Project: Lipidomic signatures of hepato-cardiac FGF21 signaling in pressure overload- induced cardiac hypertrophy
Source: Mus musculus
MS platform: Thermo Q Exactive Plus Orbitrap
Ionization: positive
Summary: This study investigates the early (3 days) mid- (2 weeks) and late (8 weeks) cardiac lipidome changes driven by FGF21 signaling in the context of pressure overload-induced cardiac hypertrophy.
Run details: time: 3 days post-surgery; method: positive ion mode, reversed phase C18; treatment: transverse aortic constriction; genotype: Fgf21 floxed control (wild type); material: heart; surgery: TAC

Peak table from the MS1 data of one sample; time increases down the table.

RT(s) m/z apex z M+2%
459 172.1521 7.8e4 - -
459 515.5369 7.6e4 - -
459 487.5057 7.5e4 - -
459 540.4464 7.1e4 - -
459 402.2840 6.5e4 - -
459 462.3051 6.5e4 - -
461 817.6418 1.2e5 - -
461 876.6552 1.2e5 - -
461 269.1376 6.2e4 - -
462 508.2814 1.1e6 1 -
462 866.6356 3.5e5 1 -
462 813.6094 2.9e5 - -
462 770.5686 1.9e5 1 -
462 656.5236 1.7e5 - -
462 386.2760 1.6e5 - -
462 863.6623 1.5e5 - -
462 694.4966 1.2e5 - -
462 748.2953 1.1e5 - -
462 187.2539 1.0e5 - -
462 168.1016 9.0e4 - -
462 756.5900 8.7e4 - -
462 704.5598 8.6e4 - -
462 575.4752 7.0e4 - -
462 197.1168 6.6e4 - -
463 526.2920 1.1e6 1 -
463 1494.0873 4.2e5 1 -
463 364.2601 4.1e5 1 -
463 641.5505 2.9e5 1 -
463 163.0750 2.4e5 - -
463 825.6296 1.9e5 - -
463 901.5795 1.1e5 - -
463 191.5583 8.7e4 - -
463 226.1197 8.6e4 - -
463 540.5343 6.1e4 - -
464 849.6461 1.1e6 - -
464 385.2727 3.6e5 - -
464 731.5117 3.2e5 1 -
464 788.5950 2.9e5 - -
464 824.6069 2.6e5 - -
464 730.5137 2.0e5 - -
